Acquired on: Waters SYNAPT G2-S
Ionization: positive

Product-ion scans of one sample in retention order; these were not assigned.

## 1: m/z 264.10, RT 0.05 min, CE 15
74.0706 52;
80.0631 55;
96.0557 60;
131.0688 62;
132.0791 52;
132.0875 62;
133.0865 65;
144.0794 67;
144.9297 58;
153.1852 52;
176.0831 55;
186.0044 62;
188.9335 100;
205.8901 58;
206.9852 98;
207.0212 58;
223.8997 52;
246.1016 73

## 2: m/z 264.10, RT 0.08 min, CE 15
86.9667 24;
90.9611 29;
91.0445 24;
116.9980 21;
132.0863 100;
133.0903 21;
141.9659 21;
159.0005 22;
162.9601 21;
170.9863 42;
172.1254 22;
178.9326 23;
197.1023 27;
207.0771 24;
210.0817 22;
216.0979 21;
222.8611 26;
230.9921 28

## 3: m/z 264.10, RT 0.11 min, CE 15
82.0414 36;
84.9717 86;
90.0674 44;
90.0709 35;
127.0927 34;
132.0919 62;
152.9797 32;
160.9208 39;
162.9622 100;
164.9597 36;
189.0130 34;
192.8880 38;
197.0992 32;
207.1168 36;
224.9081 34;
225.9324 34;
226.9216 34;
241.8964 34

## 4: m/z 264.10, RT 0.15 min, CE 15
84.9648 63;
90.9595 47;
106.0796 49;
131.9861 49;
132.0900 56;
174.1000 72;
178.8393 47;
186.9438 44;
188.9040 42;
188.9321 91;
200.8578 47;
200.9588 100;
208.9502 77;
210.0918 58;
216.9285 47;
224.9035 81;
224.9325 51;
246.8939 53

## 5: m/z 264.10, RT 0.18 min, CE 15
70.0040 69;
98.9329 63;
120.0571 77;
122.0720 54;
125.0573 100;
132.0899 57;
133.0864 56;
149.1441 60;
159.9229 86;
164.9920 97;
182.0923 100;
214.8918 60;
214.9101 60;
216.9579 74;
223.0538 57;
223.1561 94;
227.9367 66;
247.0973 57

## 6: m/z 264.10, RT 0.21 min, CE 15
109.0389 35;
111.0553 33;
113.9733 35;
120.0538 62;
132.0773 52;
136.9959 62;
152.9937 38;
169.1096 35;
177.1042 55;
178.9294 40;
184.8724 42;
186.8515 58;
188.9122 35;
196.9398 35;
206.9227 100;
216.9830 42;
234.9548 38;
246.1047 45

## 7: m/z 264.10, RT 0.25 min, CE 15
72.0563 42;
130.9421 36;
132.0886 100;
134.9029 42;
144.0797 30;
153.0662 46;
160.9027 30;
167.9975 30;
179.0949 30;
188.9315 73;
194.9361 30;
202.8843 53;
210.0818 30;
216.0736 40;
218.0009 32;
228.1016 39;
243.8575 37;
247.9630 44

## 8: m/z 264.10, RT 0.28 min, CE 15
56.9760 28;
81.0807 31;
90.0663 100;
110.9014 25;
111.0570 26;
132.0874 95;
144.9517 25;
164.9269 27;
187.9845 32;
188.9146 30;
198.9383 43;
205.0706 35;
212.9453 45;
213.9821 43;
219.0702 26;
224.9354 48;
230.0067 29;
244.8940 69

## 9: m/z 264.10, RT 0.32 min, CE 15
90.0647 43;
96.0557 100;
123.1275 55;
123.9098 45;
132.0897 68;
139.9055 66;
149.9487 89;
160.9436 52;
160.9754 75;
164.9382 45;
164.9923 45;
166.9131 84;
178.8371 48;
180.8729 61;
185.1013 59;
188.9161 50;
188.9836 45;
222.9623 52

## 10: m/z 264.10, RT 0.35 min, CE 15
69.0552 38;
132.0881 100;
136.0525 36;
146.8710 53;
149.9324 36;
159.0099 48;
186.0870 59;
188.9119 40;
194.9103 36;
200.8601 55;
207.8350 67;
207.8546 52;
210.0948 59;
227.9117 38;
228.0966 91;
228.9805 43;
246.0967 52;
246.1066 40

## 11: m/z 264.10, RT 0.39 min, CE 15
67.9465 42;
69.0570 36;
91.0716 49;
95.0965 38;
98.9864 44;
107.0226 38;
132.0843 95;
152.0163 36;
164.9294 35;
173.9610 35;
174.9371 35;
182.9644 36;
183.1116 62;
196.9372 60;
199.9876 65;
219.0218 40;
224.9377 36;
236.0031 100

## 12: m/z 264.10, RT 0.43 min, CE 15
69.0997 14;
110.0724 14;
126.0233 15;
126.9617 23;
132.0891 100;
137.1073 16;
144.9510 35;
163.0483 20;
165.9081 39;
192.0743 30;
192.9428 19;
216.9146 21;
224.9304 17;
227.9802 17;
232.0961 16;
246.2392 15;
248.9411 36;
255.9585 30

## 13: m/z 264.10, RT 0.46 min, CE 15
69.0579 52;
86.0723 52;
125.0071 43;
132.0875 100;
141.0672 45;
141.9633 43;
144.9493 66;
144.9721 48;
161.0386 43;
168.0765 64;
196.8878 93;
208.9617 43;
224.8918 59;
224.9378 50;
225.8595 89;
226.8262 50;
246.9179 43;
249.0681 84

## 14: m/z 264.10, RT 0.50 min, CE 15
51.9513 100;
90.0670 56;
114.0431 32;
131.9845 31;
132.0851 54;
138.0589 26;
164.9270 36;
168.9470 26;
175.0277 32;
196.9433 61;
198.9382 32;
209.1369 47;
209.9076 29;
224.8450 26;
224.8831 28;
228.0917 43;
229.9471 78;
252.9562 54

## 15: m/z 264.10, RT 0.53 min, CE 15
74.9649 31;
85.0705 41;
97.1159 43;
104.0815 48;
110.1082 43;
132.0883 100;
133.0915 37;
152.9106 59;
158.9867 48;
168.9295 78;
178.9335 48;
188.9128 35;
206.9534 69;
216.9471 44;
217.9942 35;
224.9344 44;
230.9921 35;
242.9063 50

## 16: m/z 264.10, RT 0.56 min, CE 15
100.9399 28;
102.9594 39;
112.0518 25;
132.0799 59;
132.0850 30;
134.0099 28;
143.0643 25;
147.0062 34;
148.0972 35;
150.9247 41;
152.0756 28;
176.9964 35;
185.8870 40;
202.8908 25;
204.0190 33;
208.9616 100;
216.9342 28;
224.9371 33

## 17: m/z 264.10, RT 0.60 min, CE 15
68.9735 27;
80.0698 34;
90.0646 38;
121.1135 41;
128.9778 25;
131.0706 25;
132.0887 100;
136.0703 28;
158.1299 28;
164.9298 27;
180.8819 54;
181.1060 27;
222.9677 30;
224.8951 33;
228.1710 28;
228.9144 35;
244.9097 40;
245.9831 55

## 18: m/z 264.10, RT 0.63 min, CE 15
68.0623 100;
90.0657 46;
97.1177 48;
117.0689 46;
132.0874 87;
134.0917 65;
156.0748 46;
162.0657 76;
166.9243 43;
187.9007 50;
191.8885 80;
196.9416 43;
206.9365 74;
212.9155 46;
225.0352 96;
238.9173 76;
246.9214 50;
256.8893 48

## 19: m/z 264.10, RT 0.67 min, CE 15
95.0311 30;
110.0712 26;
116.9767 27;
127.0503 32;
132.0895 100;
132.9713 30;
167.9409 28;
169.9472 29;
174.0961 51;
175.1108 33;
183.0005 86;
183.8786 36;
188.9157 70;
190.0703 28;
196.0254 33;
212.1011 26;
223.9159 35;
227.1119 44

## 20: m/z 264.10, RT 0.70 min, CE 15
95.0965 47;
113.9097 47;
113.9755 74;
114.0688 60;
132.0863 72;
138.9862 47;
142.0598 74;
152.9662 77;
162.9572 60;
165.1518 49;
169.9348 60;
170.9781 70;
180.9680 100;
196.9416 63;
203.9349 67;
204.9274 49;
206.9292 65;
242.9458 67

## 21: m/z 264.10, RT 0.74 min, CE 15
55.0299 65;
76.0999 48;
83.0231 50;
106.0076 50;
132.0883 100;
137.0819 58;
142.9592 48;
148.8881 50;
164.9326 52;
164.9906 52;
166.9285 75;
169.9178 60;
180.7939 55;
183.1248 55;
192.9519 55;
204.9223 57;
236.0079 62;
254.0182 85

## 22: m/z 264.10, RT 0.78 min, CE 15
72.0563 71;
84.9729 67;
98.9853 35;
113.0334 60;
132.0900 50;
135.1033 37;
159.0776 40;
170.9248 44;
174.0600 50;
184.2044 50;
197.1322 50;
205.9329 77;
206.9860 40;
224.9377 56;
230.7456 37;
234.9816 34;
256.8998 35;
256.9115 100

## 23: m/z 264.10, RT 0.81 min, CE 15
95.0979 100;
112.0504 47;
123.0549 46;
132.0774 76;
138.0660 96;
164.0839 73;
174.0850 51;
176.0280 42;
179.8436 47;
180.9708 44;
198.9383 62;
202.8815 47;
206.9228 49;
209.1246 91;
222.1375 73;
224.9343 62;
239.9379 44;
246.0054 49

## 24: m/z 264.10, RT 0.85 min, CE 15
91.0671 51;
128.9740 67;
130.0602 39;
132.0890 100;
144.0721 49;
150.1199 38;
170.9248 45;
186.0878 92;
186.9104 37;
188.9055 45;
193.9044 39;
196.9462 47;
198.9398 37;
210.0912 39;
219.9965 39;
224.9324 63;
226.8860 39;
258.9264 45

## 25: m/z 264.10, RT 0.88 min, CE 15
57.0556 51;
85.0414 100;
90.0692 60;
102.9604 70;
114.0650 60;
132.0548 51;
132.0774 53;
143.0423 63;
146.0949 74;
159.1140 72;
182.0658 53;
185.9205 70;
196.9399 49;
215.9410 56;
222.8493 58;
226.9323 67;
227.8162 53;
237.1677 51

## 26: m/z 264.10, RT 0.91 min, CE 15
56.0609 40;
95.0621 44;
96.0557 40;
109.1116 44;
110.0714 46;
118.9489 38;
132.0862 100;
144.9306 65;
178.9682 43;
188.9147 33;
192.9761 48;
196.9365 46;
206.9237 49;
209.1071 33;
210.0876 49;
222.9983 35;
225.8975 40;
246.1047 40

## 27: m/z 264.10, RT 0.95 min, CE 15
84.9714 71;
85.0414 46;
103.0112 88;
132.9326 63;
132.9689 100;
141.0614 54;
146.9161 73;
152.8981 88;
153.9195 56;
156.0361 56;
174.0848 49;
189.9130 49;
193.1066 59;
196.9428 85;
206.9263 51;
230.1103 73;
243.8533 56;
246.1017 76

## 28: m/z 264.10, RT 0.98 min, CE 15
97.0822 54;
107.0972 64;
123.0650 64;
125.0775 56;
127.0627 74;
132.0886 79;
136.9174 59;
151.0020 59;
162.0646 69;
165.0730 74;
167.9343 54;
175.0869 77;
185.1023 100;
191.8076 87;
198.8889 62;
198.9767 62;
217.1145 82;
244.8886 87

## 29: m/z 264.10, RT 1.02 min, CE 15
102.0678 57;
106.0765 53;
107.0726 67;
125.0833 57;
132.0751 70;
132.0867 70;
136.0981 60;
147.0089 49;
167.0917 100;
170.0787 59;
186.0833 70;
192.0590 49;
193.0875 49;
197.0986 49;
210.0819 61;
225.9741 64;
245.1218 57;
246.1016 83

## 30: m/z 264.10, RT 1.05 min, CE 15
85.0404 46;
95.0722 40;
108.0562 45;
110.0728 38;
125.0827 45;
135.0098 68;
138.0665 40;
144.0760 100;
163.0039 40;
167.0903 91;
168.0747 64;
173.1012 76;
182.9727 44;
185.1022 65;
209.0993 42;
210.0843 43;
218.9908 90;
245.1177 89

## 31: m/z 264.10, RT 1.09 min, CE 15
82.0641 38;
84.0561 39;
110.0717 58;
112.0512 45;
114.0679 100;
123.0661 44;
126.0668 57;
132.0758 63;
137.0818 62;
138.0666 72;
144.0770 47;
168.0748 39;
173.1020 86;
182.9711 91;
210.0838 42;
218.9915 44;
227.1088 52;
245.1192 92

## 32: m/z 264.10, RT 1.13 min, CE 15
72.0560 32;
84.0562 18;
85.0401 27;
96.0564 22;
108.0558 18;
110.0718 45;
114.0668 65;
126.0668 18;
132.0769 100;
138.0659 31;
144.0763 52;
150.0657 15;
156.0757 27;
174.0856 29;
186.0850 15;
210.0837 55;
228.0931 61;
246.1028 84

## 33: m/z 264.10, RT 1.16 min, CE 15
72.0562 27;
81.0453 16;
84.0563 21;
85.0402 19;
96.0564 25;
108.0559 22;
110.0716 34;
114.0667 65;
126.0662 20;
132.0768 90;
138.0660 30;
144.0766 53;
156.0757 29;
174.0854 31;
186.0850 15;
210.0836 69;
228.0930 70;
246.1024 100

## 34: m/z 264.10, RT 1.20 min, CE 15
72.0561 29;
81.0455 16;
84.0562 19;
85.0403 20;
96.0561 24;
108.0561 20;
110.0717 30;
114.0667 60;
126.0663 18;
132.0767 90;
138.0661 23;
144.0763 53;
156.0755 27;
174.0647 14;
174.0858 30;
210.0838 71;
228.0931 72;
246.1027 100

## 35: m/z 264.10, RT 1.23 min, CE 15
72.0563 27;
84.0561 17;
85.0405 17;
96.0564 20;
108.0560 16;
110.0719 24;
114.0665 50;
132.0768 80;
137.0817 17;
138.0658 23;
144.0764 50;
156.0762 23;
167.0913 21;
174.0858 24;
185.1014 20;
210.0838 68;
228.0936 65;
246.1027 100

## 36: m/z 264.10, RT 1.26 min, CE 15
109.0877 14;
114.0667 18;
123.0667 35;
132.0768 25;
137.0819 45;
138.0890 44;
139.0963 19;
144.0762 21;
151.0969 19;
167.0914 100;
168.0940 19;
185.1010 71;
186.1045 17;
197.1007 19;
210.0840 25;
228.0932 23;
245.1188 23;
246.1022 31

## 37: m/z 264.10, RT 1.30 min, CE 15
109.0878 11;
123.0665 20;
132.0770 11;
137.0819 29;
138.0894 40;
139.0973 13;
144.0765 10;
151.0970 17;
167.0915 100;
168.0948 18;
185.1012 40;
186.1043 9;
197.1008 16;
209.1001 9;
210.0838 10;
227.1097 12;
245.1185 21;
246.1023 17

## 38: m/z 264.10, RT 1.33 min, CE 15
109.0879 12;
123.0669 21;
132.0767 16;
137.0818 27;
138.0897 40;
139.0961 20;
144.0768 13;
151.0974 13;
167.0915 100;
168.0942 20;
181.1064 13;
185.1013 42;
197.1003 15;
210.0834 12;
227.1087 12;
228.0932 13;
245.1185 20;
246.1030 17

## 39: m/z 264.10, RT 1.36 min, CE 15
72.0567 18;
85.0408 14;
110.0714 20;
114.0670 27;
123.0668 19;
132.0766 52;
137.0818 28;
138.0661 19;
138.0898 40;
139.0961 21;
144.0765 36;
167.0915 100;
168.0951 23;
185.1012 45;
210.0832 34;
228.0938 34;
245.1190 20;
246.1029 53

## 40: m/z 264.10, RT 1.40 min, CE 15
72.0564 31;
110.0721 41;
114.0670 62;
123.0665 28;
126.0664 29;
132.0770 98;
137.0818 29;
138.0657 36;
138.0898 44;
144.0763 62;
156.0756 32;
167.0916 90;
174.0849 29;
185.1007 49;
207.0830 46;
210.0842 69;
228.0930 63;
246.1032 100

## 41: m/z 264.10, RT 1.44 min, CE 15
72.0562 28;
96.0563 26;
108.0565 28;
110.0718 39;
114.0664 69;
132.0770 100;
137.0811 32;
138.0656 29;
138.0896 36;
139.0975 25;
144.0768 56;
156.0763 34;
167.0913 82;
174.0854 32;
185.1005 46;
210.0839 76;
228.0929 62;
246.1021 88

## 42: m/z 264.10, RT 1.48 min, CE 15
72.0562 20;
85.0407 20;
96.0568 27;
110.0721 27;
114.0666 47;
132.0766 66;
137.0830 28;
138.0664 29;
138.0894 29;
144.0765 37;
156.0765 26;
167.0913 55;
185.1013 28;
186.0850 21;
210.0832 48;
228.0933 55;
245.1196 19;
246.1025 100

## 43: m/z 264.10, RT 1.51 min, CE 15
72.0567 26;
96.0562 30;
108.0556 34;
110.0724 32;
114.0668 55;
123.0665 25;
132.0761 90;
137.0827 32;
138.0665 29;
138.0889 33;
144.0768 64;
156.0757 49;
167.0913 83;
174.0867 30;
185.1004 43;
210.0832 75;
228.0936 99;
246.1019 100

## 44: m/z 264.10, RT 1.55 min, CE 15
72.0559 50;
81.0459 30;
108.0550 34;
110.0724 43;
114.0672 78;
122.0717 26;
126.0653 26;
132.0764 100;
137.0822 32;
138.0661 37;
144.0754 57;
156.0765 57;
167.0907 73;
174.0864 35;
186.0856 34;
210.0846 78;
228.0927 83;
246.1027 82

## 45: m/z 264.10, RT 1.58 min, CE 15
72.0560 39;
85.0402 22;
96.0559 23;
110.0725 27;
114.0668 69;
115.0499 20;
123.0670 23;
126.0670 28;
132.0767 100;
138.0668 33;
144.0762 65;
156.0760 22;
167.0907 45;
174.0853 44;
192.0749 17;
210.0840 66;
228.0940 62;
246.1031 76

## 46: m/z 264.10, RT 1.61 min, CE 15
72.0560 34;
84.0566 24;
85.0405 28;
96.0567 32;
108.0558 41;
110.0720 36;
114.0666 81;
126.0669 33;
132.0768 85;
138.0658 24;
144.0768 58;
146.0927 34;
156.0760 34;
167.0917 61;
174.0852 48;
210.0831 55;
228.0922 90;
246.1016 100

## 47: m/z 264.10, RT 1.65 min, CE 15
72.0554 31;
81.0450 25;
84.0563 26;
96.0566 33;
108.0558 24;
110.0712 30;
114.0654 24;
126.0663 21;
132.0771 96;
138.0661 22;
144.0778 48;
156.0758 26;
167.0911 44;
168.0773 26;
174.0866 38;
210.0837 54;
228.0924 74;
246.1012 100

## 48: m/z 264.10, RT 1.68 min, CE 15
72.0559 25;
83.0222 55;
96.0559 26;
110.0709 34;
114.0668 81;
132.0763 99;
134.0918 30;
138.0659 23;
144.0756 39;
147.0638 77;
150.0647 25;
156.0768 29;
167.0913 29;
186.0844 35;
207.0826 89;
210.0830 44;
228.0931 66;
246.1031 100

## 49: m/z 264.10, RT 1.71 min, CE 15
83.0224 81;
85.0404 10;
98.0718 11;
114.0655 14;
125.0815 9;
126.0661 18;
132.0772 35;
134.0925 50;
137.0831 11;
144.0757 12;
147.0631 63;
158.0917 10;
167.0915 9;
207.0816 100;
210.0839 14;
228.0943 18;
238.1249 20;
246.1024 24

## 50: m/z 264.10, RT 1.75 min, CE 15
72.0563 8;
83.0225 80;
84.0567 9;
85.0398 8;
97.0407 10;
108.0554 10;
114.0671 19;
132.0768 26;
134.0926 17;
137.0831 8;
144.0764 17;
147.0636 65;
167.0914 15;
207.0821 100;
210.0876 12;
228.0940 23;
238.1251 18;
246.1020 29

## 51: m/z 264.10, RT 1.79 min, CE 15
69.0457 27;
83.0216 39;
84.0563 32;
96.0578 35;
114.0671 71;
132.0762 90;
138.0664 66;
140.0819 32;
144.0762 71;
147.0639 39;
167.0906 55;
185.1019 28;
207.0802 76;
210.0834 58;
228.0892 43;
228.0952 80;
246.1008 100;
246.1076 35

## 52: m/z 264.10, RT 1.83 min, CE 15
68.0594 18;
72.0558 26;
81.0472 16;
110.0726 30;
114.0673 27;
126.0656 16;
132.0765 100;
134.0838 21;
138.0664 35;
144.0760 56;
156.0762 18;
167.0905 19;
174.0850 23;
207.0829 20;
210.0843 53;
228.0928 59;
245.1181 23;
246.1026 68

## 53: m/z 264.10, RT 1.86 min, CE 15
72.0566 36;
81.0448 27;
84.0554 36;
96.0557 25;
110.0719 46;
114.0662 86;
126.0663 40;
132.0773 100;
144.0767 40;
146.0712 26;
147.0644 37;
156.0755 48;
174.0867 39;
178.0569 31;
180.0731 25;
210.0842 71;
228.0932 73;
246.1017 72

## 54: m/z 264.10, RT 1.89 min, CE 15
69.0464 36;
85.0393 44;
86.0723 26;
96.0568 25;
108.0557 22;
110.0737 29;
114.0664 80;
126.0673 28;
132.0762 100;
144.0789 36;
146.0940 25;
167.0917 45;
174.0660 24;
174.0849 22;
207.0828 50;
210.0851 94;
228.0931 63;
246.1031 47

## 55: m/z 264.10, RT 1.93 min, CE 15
81.0451 53;
97.0410 34;
114.0660 79;
128.0808 36;
132.0560 32;
132.0766 100;
144.0754 58;
146.0708 34;
167.0909 56;
174.0851 78;
178.0556 39;
185.0995 34;
186.0867 35;
210.0831 64;
228.0936 42;
245.1190 33;
246.0987 40;
246.1035 95

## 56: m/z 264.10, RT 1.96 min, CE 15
69.0456 22;
72.0563 28;
95.0743 28;
98.0728 21;
108.0572 23;
114.0665 42;
120.0559 29;
132.0770 81;
138.0652 30;
138.0887 62;
144.0757 27;
156.0764 32;
174.0846 33;
207.0822 31;
210.0830 46;
228.0928 91;
246.1020 100;
247.9552 33

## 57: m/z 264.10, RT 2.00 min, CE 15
72.0558 20;
83.0245 22;
85.0395 29;
97.0405 21;
110.0715 35;
114.0668 53;
126.0662 23;
132.0776 84;
138.0671 26;
144.0770 49;
146.0697 23;
150.0696 20;
167.0926 40;
185.1019 25;
210.0849 70;
211.0882 21;
228.0932 100;
246.1031 64

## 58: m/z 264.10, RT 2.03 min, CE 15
72.0575 18;
85.0402 17;
109.0879 16;
110.0724 23;
114.0661 26;
126.0678 27;
132.0763 100;
138.0662 21;
138.0894 16;
144.0751 21;
164.9395 22;
167.0926 26;
174.9767 25;
178.0580 27;
186.0857 28;
210.0864 51;
228.0951 38;
246.1033 44

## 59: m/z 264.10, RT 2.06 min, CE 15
57.0468 26;
72.0563 32;
81.0448 19;
85.0402 21;
96.0554 27;
107.0611 18;
114.0675 33;
126.0667 21;
132.0764 76;
144.0763 41;
149.0811 17;
156.0761 21;
174.9772 25;
192.0728 29;
198.0853 19;
210.0840 72;
246.1018 100;
247.9578 21

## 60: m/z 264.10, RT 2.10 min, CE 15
72.0564 40;
85.0400 44;
98.0719 21;
110.0719 32;
114.0675 63;
115.0502 24;
132.0766 100;
133.0777 21;
146.0702 27;
156.0777 21;
174.0856 25;
178.0552 28;
186.1054 25;
186.9774 29;
210.0824 41;
228.0940 46;
246.1028 89;
247.9617 20
